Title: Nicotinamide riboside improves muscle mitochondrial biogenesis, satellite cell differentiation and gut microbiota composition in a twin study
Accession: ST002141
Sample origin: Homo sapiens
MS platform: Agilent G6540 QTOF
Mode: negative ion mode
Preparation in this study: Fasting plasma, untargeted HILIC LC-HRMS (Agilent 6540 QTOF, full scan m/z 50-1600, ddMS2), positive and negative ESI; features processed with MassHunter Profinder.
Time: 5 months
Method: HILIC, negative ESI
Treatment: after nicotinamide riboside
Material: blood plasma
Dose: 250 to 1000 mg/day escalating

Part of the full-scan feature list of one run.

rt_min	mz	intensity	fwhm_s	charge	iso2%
4.99	330.980	1.1e3	9	-	-
4.99	280.981	1.1e3	14	-	-
5.00	206.104	1.4e3	3	-	-
5.00	530.991	1.1e3	35	-	-
5.01	423.001	1.5e3	6	-	-
5.01	540.992	1.4e3	32	-	-
5.01	468.993	1.4e3	46	-	-
5.01	458.990	1.4e3	32	-	-
5.01	729.001	1.2e3	4	-	-
5.01	410.989	1.2e3	5	-	-
5.01	328.991	1.1e3	16	-	-
5.01	777.002	1.0e3	26	-	-
5.02	324.990	1.5e3	9	-	-
5.02	312.986	1.3e3	4	-	-
5.02	426.990	1.3e3	2	-	-
5.02	430.992	1.2e3	18	-	-
5.02	354.991	1.1e3	11	-	-
5.02	643.001	1.0e3	23	-	-
5.02	465.000	1.0e3	11	-	-
5.02	683.001	1.0e3	28	-	-
5.02	749.002	1.0e3	24	-	-
5.03	362.988	1.2e3	14	-	-
5.03	352.989	1.1e3	6	-	-
5.03	424.986	1.1e3	9	-	-
5.03	626.992	1.1e3	15	-	-
5.03	649.001	1.0e3	8	-	-
5.03	286.993	1.0e3	4	-	-
5.04	268.985	1.4e3	3	-	-
5.04	526.993	1.3e3	38	-	-
5.04	259.000	1.1e3	18	-	-
5.04	362.981	1.1e3	6	-	-
5.04	575.000	1.0e3	17	-	-
5.04	622.990	1.0e3	11	-	-
5.05	763.001	1.2e3	34	-	-
5.05	298.990	1.1e3	12	-	-
5.05	771.001	1.0e3	18	-	-
5.06	274.993	1.1e3	15	-	-
5.08	380.987	1.2e3	7	-	-
5.08	544.990	1.1e3	7	-	-
5.08	518.991	1.1e3	8	-	-
5.09	452.926	1.0e3	7	-	-
5.09	589.002	1.0e3	9	-	-
5.10	533.001	1.4e3	9	-	-
5.10	392.990	1.3e3	30	-	-
5.10	480.992	1.1e3	15	-	-
5.10	552.992	1.0e3	13	-	-
5.11	268.989	1.2e3	6	-	-
5.12	508.992	1.3e3	18	-	-
5.13	256.988	1.2e3	17	-	-
5.13	444.989	1.2e3	8	-	-
5.13	538.993	1.1e3	21	-	-
5.13	132.868	1.1e3	53	-	-
5.14	512.993	1.0e3	6	-	-
5.15	476.989	1.2e3	9	-	-
5.15	334.990	1.2e3	7	-	-
5.15	352.992	1.1e3	7	-	-
5.15	484.991	1.1e3	4	-	-
5.15	250.993	1.1e3	17	-	-
5.16	268.986	1.4e3	4	-	-
5.16	322.992	1.3e3	10	-	-
5.16	452.993	1.2e3	8	-	-
5.17	470.993	1.3e3	37	-	-
5.17	336.989	1.3e3	24	-	-
5.17	743.000	1.1e3	13	-	-
5.18	254.992	1.3e3	7	-	-
5.18	644.992	1.2e3	9	-	-
5.18	801.006	1.0e3	29	-	-
5.19	354.988	1.5e3	9	-	-
5.19	502.992	1.4e3	17	-	-
5.19	286.988	1.3e3	7	-	-
5.19	242.990	1.1e3	6	-	-
5.19	667.004	1.1e3	13	-	-
5.19	154.974	1.1e3	32	-	-
5.20	306.992	1.5e3	7	-	-
5.20	300.993	1.4e3	57	-	-
5.20	631.006	1.0e3	6	-	-
5.21	316.992	1.1e3	3	-	-
5.22	761.003	1.2e3	28	-	-
5.23	192.991	1.3e3	34	-	-
5.23	438.993	1.3e3	7	-	-
5.23	777.000	1.2e3	10	-	-
5.23	699.000	1.1e3	42	-	-
5.23	456.991	1.0e3	3	-	-
5.24	394.988	1.5e3	8	-	-
5.24	452.992	1.0e3	6	-	-
5.25	444.984	1.4e3	25	-	-
5.25	424.992	1.4e3	18	-	-
5.25	565.001	1.2e3	6	-	-
5.25	733.003	1.2e3	22	-	-
5.25	711.004	1.1e3	7	-	-
5.25	719.000	1.1e3	10	-	-
5.25	689.005	1.0e3	6	-	-
5.26	617.000	1.3e3	11	-	-
5.26	627.003	1.1e3	10	-	-
5.27	252.991	1.2e3	12	-	-
5.27	131.035	1.2e3	18	-	-
5.27	302.991	1.2e3	20	-	-
5.27	611.001	1.1e3	44	-	-
5.28	304.993	1.5e3	17	-	-
5.28	228.991	1.3e3	46	-	-
5.28	442.988	1.1e3	15	-	-
5.28	643.000	1.1e3	30	-	-
5.29	593.000	1.2e3	13	-	-
5.29	404.993	1.1e3	6	-	-
5.29	330.989	1.1e3	24	-	-
5.29	515.000	1.1e3	5	-	-
5.29	509.000	1.1e3	9	-	-
5.29	588.990	1.0e3	10	-	-
5.30	544.989	1.4e3	9	-	-
5.30	426.989	1.4e3	29	-	-
5.30	460.993	1.2e3	33	-	-
5.30	168.990	1.2e3	32	-	-
5.30	380.990	1.2e3	27	-	-
5.30	334.990	1.1e3	13	-	-
5.30	181.061	1.0e3	16	-	-
5.30	396.989	1.0e3	9	-	-
5.31	149.046	1.2e3	14	-	-
5.31	679.001	1.2e3	22	-	-
5.31	561.003	1.1e3	7	-	-
5.31	663.001	1.1e3	24	-	-
5.31	657.002	1.0e3	32	-	-
5.32	242.052	1.4e3	16	-	-
5.32	107.035	1.3e3	14	-	-
5.32	655.000	1.2e3	114	-	-
5.32	204.992	1.1e3	13	-	-
5.32	693.001	1.1e3	35	-	-
5.32	474.988	1.0e3	7	-	-
5.33	362.993	1.5e3	6	-	-
5.33	291.000	1.5e3	12	-	-
5.33	794.961	1.3e3	7	-	-
5.33	697.001	1.2e3	46	-	-
5.33	352.990	1.1e3	6	-	-
5.33	694.992	1.1e3	17	-	-
5.33	571.000	1.0e3	11	-	-
5.33	92.007	1.0e3	13	-	-
5.34	280.986	1.4e3	17	-	-
5.34	506.991	1.3e3	46	-	-
5.34	254.989	1.3e3	20	-	-
5.34	118.992	1.2e3	25	-	-
5.34	681.000	1.2e3	23	-	-
5.34	647.001	1.2e3	43	-	-
5.34	212.991	1.1e3	7	-	-
5.36	354.990	1.5e3	12	-	-
5.36	240.992	1.4e3	31	-	-
5.36	177.000	1.3e3	9	-	-
5.36	430.986	1.0e3	12	-	-
5.37	651.000	1.1e3	36	-	-
5.37	366.992	1.0e3	7	-	-
5.38	180.986	1.4e3	4	-	-
5.38	514.990	1.4e3	3	-	-
5.38	623.000	1.2e3	10	-	-
5.39	727.007	1.1e3	5	-	-
5.40	386.990	1.5e3	15	-	-
5.40	333.000	1.5e3	7	-	-
5.40	558.990	1.2e3	7	-	-
5.40	765.008	1.2e3	4	-	-
5.40	638.993	1.2e3	31	-	-
5.40	556.992	1.2e3	19	-	-
5.40	492.992	1.1e3	12	-	-
5.40	675.000	1.1e3	7	-	-
5.40	807.005	1.0e3	26	-	-
5.41	280.983	1.3e3	8	-	-
5.42	102.957	1.4e3	12	-	-
5.42	483.000	1.3e3	17	-	-
5.42	262.991	1.2e3	20	-	-
5.42	402.993	1.2e3	22	-	-
5.42	747.001	1.0e3	72	-	-
5.43	412.989	1.4e3	28	-	-
5.43	242.988	1.4e3	18	-	-
5.43	295.053	1.4e3	18	-	-
5.43	180.988	1.4e3	3	-	-
5.43	569.000	1.2e3	50	-	-
5.43	553.000	1.1e3	16	-	-
5.44	644.978	1.4e3	6	-	-
5.44	292.988	1.2e3	37	-	-
5.44	570.993	1.1e3	12	-	-
5.44	629.004	1.1e3	27	-	-
5.45	304.989	1.4e3	17	-	-
5.45	594.989	1.2e3	46	-	-
5.45	465.003	1.2e3	5	-	-
5.45	701.001	1.2e3	74	-	-
5.45	591.005	1.0e3	5	-	-
5.46	316.988	1.0e3	13	-	-
5.46	448.992	1.0e3	4	-	-
5.47	759.007	1.0e3	5	-	-
5.48	280.988	1.2e3	9	-	-
5.50	562.989	1.0e3	8	-	-
5.51	180.987	1.2e3	4	-	-
5.51	418.000	1.1e3	2	-	-
5.51	396.988	1.0e3	4	-	-
5.53	406.985	1.1e3	5	-	-
5.54	474.990	1.1e3	6	-	-
5.55	468.990	1.3e3	4	-	-
5.56	523.001	1.2e3	9	-	-
5.56	368.987	1.0e3	7	-	-
5.56	412.987	1.0e3	4	-	-
5.59	134.865	1.1e3	37	-	-
5.59	681.005	1.0e3	9	-	-
5.60	318.987	1.2e3	10	-	-
5.60	400.991	1.1e3	12	-	-
